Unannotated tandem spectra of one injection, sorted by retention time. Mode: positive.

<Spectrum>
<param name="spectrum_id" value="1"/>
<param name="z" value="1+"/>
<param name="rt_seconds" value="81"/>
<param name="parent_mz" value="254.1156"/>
<ms2>
  <pt mz="74.0973" intensity="999"/>
  <pt mz="57.0707" intensity="106"/>
  <pt mz="224.7585" intensity="106"/>
  <pt mz="125.1404" intensity="48"/>
  <pt mz="103.8644" intensity="45"/>
  <pt mz="59.8930" intensity="43"/>
</ms2>
</Spectrum>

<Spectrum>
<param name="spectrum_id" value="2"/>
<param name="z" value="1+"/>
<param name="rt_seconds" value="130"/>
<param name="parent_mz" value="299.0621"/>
<ms2>
  <pt mz="299.0619" intensity="999"/>
  <pt mz="283.0297" intensity="227"/>
  <pt mz="204.0181" intensity="224"/>
  <pt mz="158.0125" intensity="204"/>
  <pt mz="140.0020" intensity="169"/>
  <pt mz="272.0808" intensity="108"/>
  <pt mz="271.0963" intensity="92"/>
  <pt mz="176.0232" intensity="85"/>
  <pt mz="186.0080" intensity="85"/>
  <pt mz="285.0288" intensity="78"/>
  <pt mz="222.0282" intensity="68"/>
  <pt mz="56.9656" intensity="68"/>
  <pt mz="281.0530" intensity="63"/>
  <pt mz="136.0618" intensity="52"/>
  <pt mz="266.9996" intensity="51"/>
  <pt mz="91.0579" intensity="47"/>
  <pt mz="137.0656" intensity="30"/>
  <pt mz="224.7702" intensity="28"/>
  <pt mz="73.0476" intensity="26"/>
  <pt mz="206.0683" intensity="25"/>
  <pt mz="81.9556" intensity="24"/>
</ms2>
</Spectrum>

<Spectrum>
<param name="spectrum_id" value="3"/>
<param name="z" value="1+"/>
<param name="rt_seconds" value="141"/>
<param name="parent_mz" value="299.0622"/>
<ms2>
  <pt mz="299.0619" intensity="999"/>
  <pt mz="283.0298" intensity="226"/>
  <pt mz="204.0181" intensity="108"/>
  <pt mz="285.0281" intensity="107"/>
  <pt mz="158.0126" intensity="79"/>
  <pt mz="281.0515" intensity="69"/>
  <pt mz="91.0579" intensity="66"/>
  <pt mz="73.0473" intensity="58"/>
  <pt mz="271.0963" intensity="54"/>
  <pt mz="272.0801" intensity="54"/>
  <pt mz="222.9726" intensity="50"/>
  <pt mz="266.9984" intensity="48"/>
  <pt mz="176.0238" intensity="44"/>
  <pt mz="140.0015" intensity="41"/>
  <pt mz="222.9519" intensity="34"/>
  <pt mz="186.0075" intensity="34"/>
  <pt mz="56.9654" intensity="33"/>
  <pt mz="86.9441" intensity="27"/>
  <pt mz="82.9165" intensity="25"/>
  <pt mz="67.0064" intensity="24"/>
</ms2>
</Spectrum>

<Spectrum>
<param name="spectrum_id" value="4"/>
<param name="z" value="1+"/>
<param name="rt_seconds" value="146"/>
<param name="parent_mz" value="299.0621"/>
<ms2>
  <pt mz="299.0620" intensity="999"/>
  <pt mz="283.0301" intensity="230"/>
  <pt mz="158.0128" intensity="159"/>
  <pt mz="204.0191" intensity="138"/>
  <pt mz="140.0020" intensity="91"/>
  <pt mz="272.0802" intensity="85"/>
  <pt mz="271.0967" intensity="84"/>
  <pt mz="285.0277" intensity="79"/>
  <pt mz="91.0578" intensity="57"/>
  <pt mz="186.0078" intensity="57"/>
  <pt mz="281.0504" intensity="54"/>
  <pt mz="176.0230" intensity="50"/>
  <pt mz="266.9992" intensity="49"/>
  <pt mz="73.0476" intensity="39"/>
  <pt mz="224.7717" intensity="36"/>
  <pt mz="268.9978" intensity="35"/>
  <pt mz="56.9656" intensity="33"/>
  <pt mz="206.0721" intensity="24"/>
  <pt mz="289.1088" intensity="23"/>
  <pt mz="143.0435" intensity="21"/>
</ms2>
</Spectrum>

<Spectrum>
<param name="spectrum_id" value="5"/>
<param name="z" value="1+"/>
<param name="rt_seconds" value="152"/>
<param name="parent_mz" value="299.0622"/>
<ms2>
  <pt mz="299.0619" intensity="999"/>
  <pt mz="283.0308" intensity="239"/>
  <pt mz="220.2307" intensity="86"/>
  <pt mz="266.9981" intensity="75"/>
  <pt mz="91.0578" intensity="71"/>
  <pt mz="285.0273" intensity="59"/>
  <pt mz="281.0506" intensity="38"/>
  <pt mz="73.0476" intensity="36"/>
  <pt mz="271.0974" intensity="22"/>
  <pt mz="71.0511" intensity="21"/>
  <pt mz="117.0517" intensity="21"/>
  <pt mz="118.9398" intensity="21"/>
</ms2>
</Spectrum>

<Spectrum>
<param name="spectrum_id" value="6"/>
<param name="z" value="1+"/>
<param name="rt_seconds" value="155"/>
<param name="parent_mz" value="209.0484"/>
<ms2>
  <pt mz="203.9387" intensity="999"/>
  <pt mz="185.9281" intensity="210"/>
  <pt mz="135.0231" intensity="191"/>
  <pt mz="209.0463" intensity="103"/>
  <pt mz="173.0410" intensity="98"/>
  <pt mz="123.0236" intensity="91"/>
  <pt mz="170.0527" intensity="87"/>
</ms2>
</Spectrum>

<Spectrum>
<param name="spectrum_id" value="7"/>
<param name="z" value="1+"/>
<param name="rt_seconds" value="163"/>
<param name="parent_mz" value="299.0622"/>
<ms2>
  <pt mz="299.0623" intensity="999"/>
  <pt mz="283.0306" intensity="191"/>
  <pt mz="220.2249" intensity="80"/>
  <pt mz="281.0542" intensity="80"/>
  <pt mz="285.0282" intensity="67"/>
  <pt mz="91.0576" intensity="67"/>
  <pt mz="267.0008" intensity="63"/>
  <pt mz="209.8040" intensity="27"/>
  <pt mz="52.0301" intensity="27"/>
  <pt mz="70.9942" intensity="24"/>
  <pt mz="78.0516" intensity="24"/>
  <pt mz="73.0476" intensity="22"/>
</ms2>
</Spectrum>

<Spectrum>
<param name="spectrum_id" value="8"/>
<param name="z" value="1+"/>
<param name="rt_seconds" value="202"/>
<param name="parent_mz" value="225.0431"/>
<ms2>
  <pt mz="225.0426" intensity="999"/>
  <pt mz="168.0729" intensity="88"/>
  <pt mz="167.0671" intensity="60"/>
  <pt mz="151.0049" intensity="53"/>
  <pt mz="165.0643" intensity="53"/>
  <pt mz="61.0414" intensity="50"/>
</ms2>
</Spectrum>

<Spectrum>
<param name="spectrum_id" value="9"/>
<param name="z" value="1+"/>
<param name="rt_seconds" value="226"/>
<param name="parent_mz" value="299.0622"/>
<ms2>
  <pt mz="299.0619" intensity="999"/>
  <pt mz="283.0295" intensity="199"/>
  <pt mz="220.2319" intensity="147"/>
  <pt mz="285.0266" intensity="109"/>
  <pt mz="91.0581" intensity="63"/>
  <pt mz="180.0661" intensity="39"/>
</ms2>
</Spectrum>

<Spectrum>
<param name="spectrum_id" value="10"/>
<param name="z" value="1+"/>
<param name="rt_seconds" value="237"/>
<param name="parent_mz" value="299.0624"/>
<ms2>
  <pt mz="299.0623" intensity="999"/>
  <pt mz="283.0309" intensity="183"/>
  <pt mz="220.2246" intensity="96"/>
  <pt mz="266.9988" intensity="51"/>
  <pt mz="285.0283" intensity="51"/>
  <pt mz="281.0517" intensity="48"/>
  <pt mz="121.1609" intensity="34"/>
  <pt mz="91.0581" intensity="31"/>
  <pt mz="73.0474" intensity="31"/>
  <pt mz="126.0953" intensity="30"/>
  <pt mz="54.9898" intensity="28"/>
  <pt mz="153.9853" intensity="28"/>
</ms2>
</Spectrum>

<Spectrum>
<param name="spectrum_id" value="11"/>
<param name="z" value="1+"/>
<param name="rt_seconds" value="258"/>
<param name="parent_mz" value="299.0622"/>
<ms2>
  <pt mz="299.0619" intensity="999"/>
  <pt mz="283.0298" intensity="214"/>
  <pt mz="220.2279" intensity="148"/>
  <pt mz="285.0281" intensity="75"/>
  <pt mz="91.0579" intensity="72"/>
  <pt mz="281.0511" intensity="66"/>
  <pt mz="267.0020" intensity="41"/>
  <pt mz="100.0252" intensity="38"/>
  <pt mz="246.2019" intensity="33"/>
  <pt mz="53.9818" intensity="32"/>
</ms2>
</Spectrum>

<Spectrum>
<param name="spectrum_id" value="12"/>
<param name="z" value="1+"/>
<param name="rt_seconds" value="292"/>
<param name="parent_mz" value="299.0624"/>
<ms2>
  <pt mz="299.0620" intensity="999"/>
  <pt mz="283.0294" intensity="235"/>
  <pt mz="220.2219" intensity="173"/>
  <pt mz="281.0547" intensity="58"/>
  <pt mz="285.0283" intensity="57"/>
  <pt mz="91.0577" intensity="50"/>
  <pt mz="216.9915" intensity="48"/>
  <pt mz="116.0978" intensity="48"/>
  <pt mz="266.9954" intensity="43"/>
  <pt mz="57.0040" intensity="38"/>
</ms2>
</Spectrum>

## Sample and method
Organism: Synechococcus elongatus
MS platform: Q Exactive HF
Preparation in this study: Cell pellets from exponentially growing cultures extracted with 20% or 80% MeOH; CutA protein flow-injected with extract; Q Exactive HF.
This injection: extract: 80% methanol; genotype: wild type; treatment: CutA protein flow injection
Data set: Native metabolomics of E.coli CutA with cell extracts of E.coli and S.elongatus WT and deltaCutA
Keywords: CutA, native metabolomics
